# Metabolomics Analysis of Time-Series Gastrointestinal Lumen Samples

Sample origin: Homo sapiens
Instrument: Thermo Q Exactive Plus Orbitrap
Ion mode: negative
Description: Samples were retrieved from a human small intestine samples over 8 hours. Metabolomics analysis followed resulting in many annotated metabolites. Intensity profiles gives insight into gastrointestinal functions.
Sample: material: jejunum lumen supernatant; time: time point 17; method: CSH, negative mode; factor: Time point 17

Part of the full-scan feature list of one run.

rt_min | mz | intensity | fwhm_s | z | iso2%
2.44 | 352.928 | 1.0e5 | 4 | - | -
2.44 | 378.274 | 8.9e4 | 7 | - | -
2.45 | 173.956 | 4.5e5 | 8 | - | -
2.45 | 114.935 | 1.1e5 | 5 | - | -
2.45 | 215.081 | 8.4e4 | 6 | - | -
2.46 | 220.019 | 1.0e5 | 3 | - | -
2.46 | 159.974 | 9.3e4 | 6 | - | -
2.46 | 409.243 | 9.1e4 | 5 | - | -
2.46 | 316.923 | 8.2e4 | 5 | - | -
2.46 | 155.945 | 2.9e5 | 11 | - | -
2.46 | 202.944 | 2.0e5 | 7 | - | -
2.46 | 246.980 | 1.5e5 | 5 | - | -
2.46 | 393.294 | 1.2e5 | 3 | - | -
2.46 | 175.952 | 1.1e5 | 6 | - | -
2.46 | 434.860 | 1.1e5 | 4 | - | -
2.47 | 336.963 | 1.1e5 | 3 | - | -
2.47 | 236.970 | 1.0e5 | 6 | - | -
2.47 | 364.888 | 9.7e4 | 2 | - | -
2.47 | 118.968 | 9.1e4 | 2 | - | -
2.47 | 440.947 | 7.6e4 | 5 | - | -
2.47 | 232.978 | 4.1e5 | 9 | - | -
2.47 | 314.926 | 2.8e5 | 9 | - | -
2.47 | 288.908 | 2.5e5 | 6 | - | -
2.47 | 142.019 | 2.5e5 | 9 | - | -
2.47 | 116.971 | 1.8e5 | 7 | - | -
2.47 | 262.020 | 1.5e5 | 7 | - | -
2.47 | 370.867 | 9.9e4 | 6 | - | -
2.47 | 474.852 | 8.8e4 | 6 | - | -
2.47 | 305.022 | 8.3e4 | 6 | - | -
2.48 | 396.929 | 1.5e5 | 7 | - | -
2.48 | 197.047 | 1.2e5 | 3 | - | -
2.48 | 418.912 | 1.1e5 | 6 | - | -
2.48 | 215.009 | 1.0e5 | 8 | - | -
2.48 | 174.961 | 8.6e4 | 3 | - | -
2.48 | 240.869 | 8.1e4 | 3 | - | -
2.48 | 215.003 | 3.3e5 | 9 | - | -
2.48 | 439.305 | 9.3e4 | 2 | - | -
2.49 | 202.986 | 1.4e5 | 7 | - | -
2.49 | 212.109 | 7.5e4 | 2 | - | -
2.50 | 212.058 | 5.9e5 | 31 | - | -
2.50 | 212.055 | 3.2e5 | 7 | - | -
2.50 | 254.960 | 2.5e5 | 9 | - | -
2.50 | 212.052 | 1.9e5 | 8 | - | -
2.50 | 212.048 | 1.5e5 | 4 | - | -
2.50 | 213.132 | 1.2e5 | 3 | - | -
2.50 | 276.942 | 1.2e5 | 2 | - | -
2.50 | 358.945 | 1.2e5 | 3 | - | -
2.50 | 370.242 | 1.1e5 | 4 | - | -
2.50 | 116.024 | 9.8e4 | 4 | - | -
2.51 | 299.005 | 1.5e5 | 7 | - | -
2.51 | 336.909 | 1.1e5 | 7 | - | -
2.51 | 395.277 | 1.5e5 | 2 | - | -
2.51 | 223.019 | 1.2e5 | 7 | - | -
2.52 | 311.167 | 2.0e5 | 10 | - | -
2.52 | 143.106 | 1.7e5 | 3 | - | -
2.52 | 139.022 | 1.2e5 | 2 | - | -
2.53 | 463.326 | 2.8e5 | 6 | - | -
2.53 | 171.101 | 2.4e5 | 10 | - | -
2.53 | 156.996 | 2.1e5 | 3 | - | -
2.53 | 325.183 | 2.0e5 | 3 | - | -
2.53 | 166.031 | 1.9e5 | 10 | - | -
2.53 | 456.214 | 1.8e5 | 2 | - | -
2.53 | 218.005 | 1.6e5 | 4 | - | -
2.53 | 288.291 | 6.1e5 | 2 | - | -
2.53 | 155.000 | 3.9e5 | 9 | - | -
2.53 | 135.034 | 3.3e5 | 5 | - | -
2.54 | 139.005 | 3.8e5 | 7 | - | -
2.54 | 358.150 | 2.5e5 | 3 | - | -
2.55 | 439.236 | 6.8e5 | 5 | - | -
2.55 | 668.491 | 5.3e5 | 4 | - | -
2.55 | 457.208 | 5.2e5 | 5 | - | -
2.55 | 350.238 | 4.4e5 | 4 | - | -
2.55 | 464.312 | 4.1e5 | 3 | - | -
2.55 | 347.255 | 3.9e5 | 1 | - | -
2.55 | 419.282 | 5.3e5 | 3 | - | -
2.56 | 293.175 | 6.1e5 | 4 | - | -
2.56 | 661.470 | 4.3e5 | 4 | - | -
2.56 | 343.265 | 3.0e5 | 2 | - | -
2.57 | 140.876 | 3.2e5 | 3 | - | -
2.57 | 440.239 | 2.1e5 | 4 | - | -
2.58 | 345.260 | 7.4e5 | 4 | - | -
2.59 | 303.232 | 5.1e5 | 3 | - | -
2.60 | 365.231 | 4.2e5 | 7 | - | -
2.60 | 463.326 | 3.3e5 | 1 | - | -
2.60 | 431.237 | 2.8e5 | 2 | - | -
2.61 | 521.239 | 1.7e5 | 2 | - | -
2.62 | 339.231 | 7.5e5 | 3 | - | -
2.62 | 210.930 | 4.4e5 | 5 | - | -
2.62 | 212.926 | 2.7e5 | 3 | - | -
2.62 | 211.226 | 2.2e5 | 3 | - | -
2.62 | 210.058 | 2.1e5 | 4 | - | -
2.63 | 286.911 | 3.8e5 | 3 | - | -
2.63 | 233.923 | 1.7e5 | 2 | - | -
2.63 | 396.929 | 1.6e5 | 2 | - | -
2.63 | 445.219 | 1.3e5 | 3 | - | -
2.63 | 116.971 | 1.3e5 | 3 | - | -
2.63 | 202.944 | 1.2e5 | 4 | - | -
2.63 | 414.886 | 1.2e5 | 2 | - | -
2.63 | 370.867 | 1.0e5 | 2 | - | -
2.64 | 234.920 | 2.8e5 | 4 | - | -
2.64 | 288.907 | 2.4e5 | 3 | - | -
2.64 | 124.967 | 1.4e5 | 4 | - | -
2.64 | 374.893 | 1.4e5 | 2 | - | -
2.64 | 292.945 | 1.2e5 | 4 | - | -
2.65 | 691.396 | 6.9e5 | 3 | 1 | 34
2.65 | 142.977 | 2.3e5 | 15 | - | -
2.65 | 655.420 | 8.5e5 | 3 | 1 | -
2.65 | 375.274 | 4.5e5 | 4 | - | -
2.65 | 135.034 | 2.4e5 | 5 | - | -
2.65 | 653.404 | 2.1e5 | 2 | - | -
2.65 | 425.233 | 1.1e5 | 3 | - | -
2.66 | 611.523 | 4.5e5 | 3 | 1 | -
2.66 | 466.297 | 3.1e5 | 5 | - | -
2.66 | 156.996 | 2.0e5 | 4 | - | -
2.67 | 211.226 | 2.3e5 | 2 | - | -
2.67 | 279.953 | 1.9e5 | 2 | - | -
2.67 | 142.039 | 7.6e4 | 12 | - | -
2.67 | 563.502 | 8.2e5 | 4 | 1 | -
2.67 | 281.330 | 7.2e5 | 3 | - | -
2.67 | 585.484 | 5.1e5 | 4 | - | -
2.67 | 212.055 | 3.5e5 | 6 | - | -
2.67 | 279.232 | 2.8e5 | 28 | - | -
2.67 | 456.215 | 2.3e5 | 4 | - | -
2.67 | 281.219 | 2.1e5 | 4 | - | -
2.68 | 381.226 | 9.2e5 | 4 | - | -
2.68 | 327.253 | 3.4e5 | 4 | - | -
2.68 | 345.261 | 2.0e5 | 3 | - | -
2.68 | 212.096 | 2.0e5 | 4 | - | -
2.68 | 281.276 | 1.9e5 | 3 | - | -
2.69 | 281.224 | 3.4e5 | 4 | - | -
2.70 | 614.524 | 3.4e5 | 5 | - | -
2.70 | 281.166 | 3.2e5 | 4 | - | -
2.70 | 457.208 | 1.9e5 | 5 | - | -
2.70 | 137.026 | 4.8e5 | 20 | - | -
2.70 | 163.111 | 2.1e5 | 3 | - | -
2.71 | 625.539 | 5.7e5 | 3 | 1 | -
2.71 | 155.000 | 3.7e5 | 28 | - | -
2.71 | 304.212 | 1.6e5 | 3 | - | -
2.72 | 398.289 | 3.2e5 | 3 | - | -
2.72 | 212.099 | 1.8e5 | 4 | - | -
2.72 | 298.129 | 1.5e5 | 6 | - | -
2.72 | 601.522 | 8.0e4 | 4 | - | -
2.73 | 365.235 | 5.7e5 | 5 | 1 | 78
2.73 | 369.227 | 1.0e5 | 5 | - | -
2.73 | 172.952 | 8.3e4 | 5 | - | -
2.73 | 351.250 | 6.1e5 | 4 | 1 | -
2.73 | 443.212 | 2.0e5 | 2 | - | -
2.73 | 337.235 | 1.5e5 | 5 | - | -
2.73 | 124.967 | 1.3e5 | 8 | - | -
2.75 | 213.133 | 1.6e5 | 11 | - | -
2.75 | 218.005 | 1.3e5 | 9 | - | -
2.75 | 215.081 | 1.0e5 | 7 | - | -
2.76 | 123.900 | 9.7e4 | 5 | - | -
2.76 | 121.028 | 9.7e4 | 4 | - | -
2.76 | 212.051 | 2.3e5 | 12 | - | -
2.76 | 116.927 | 1.3e5 | 11 | - | -
2.76 | 215.009 | 1.3e5 | 17 | - | -
2.76 | 334.105 | 8.4e4 | 10 | - | -
2.77 | 215.003 | 4.2e5 | 19 | - | -
2.77 | 639.268 | 3.4e5 | 3 | 1 | 16
2.77 | 547.306 | 1.9e5 | 2 | - | -
2.77 | 468.302 | 1.6e5 | 2 | - | -
2.77 | 445.220 | 1.5e5 | 5 | - | -
2.77 | 116.326 | 1.4e5 | 3 | - | -
2.78 | 211.224 | 1.6e5 | 2 | - | -
2.78 | 202.944 | 1.4e5 | 5 | - | -
2.78 | 364.888 | 9.9e4 | 3 | - | -
2.79 | 474.852 | 9.6e4 | 3 | - | -
2.79 | 268.900 | 8.9e4 | 3 | - | -
2.79 | 212.055 | 3.2e5 | 4 | - | -
2.79 | 114.935 | 1.1e5 | 4 | - | -
2.79 | 352.928 | 1.0e5 | 5 | - | -
2.79 | 144.973 | 9.3e4 | 9 | - | -
2.80 | 673.391 | 1.6e5 | 2 | - | -
2.80 | 209.933 | 1.6e5 | 6 | - | -
2.81 | 116.024 | 1.4e5 | 2 | - | -
2.82 | 201.024 | 9.6e4 | 8 | - | -
2.83 | 135.034 | 2.3e5 | 9 | - | -
2.83 | 156.996 | 1.6e5 | 4 | - | -
2.83 | 505.334 | 1.5e5 | 3 | - | -
2.83 | 118.028 | 1.5e5 | 4 | - | -
2.84 | 625.539 | 5.1e5 | 2 | - | -
2.84 | 369.226 | 2.9e5 | 2 | - | -
2.84 | 213.019 | 1.3e5 | 7 | - | -
2.84 | 197.047 | 1.3e5 | 5 | - | -
2.84 | 398.289 | 1.3e5 | 1 | - | -
2.85 | 379.261 | 6.4e5 | 4 | 1 | 36
2.85 | 443.212 | 5.7e5 | 3 | 1 | -
2.85 | 601.521 | 3.4e5 | 3 | - | -
2.85 | 337.235 | 3.1e5 | 3 | - | -
2.85 | 327.206 | 2.4e5 | 3 | - | -
2.85 | 481.329 | 1.6e5 | 4 | - | -
2.85 | 116.933 | 1.2e5 | 3 | - | -
2.85 | 329.203 | 1.2e5 | 2 | - | -
2.85 | 389.289 | 2.6e5 | 5 | - | -
2.85 | 433.253 | 2.5e5 | 3 | - | -
2.86 | 215.081 | 1.0e5 | 5 | - | -
2.88 | 210.930 | 5.7e5 | 18 | - | -
2.88 | 173.956 | 4.2e5 | 26 | - | -
2.88 | 310.901 | 2.5e5 | 19 | - | -
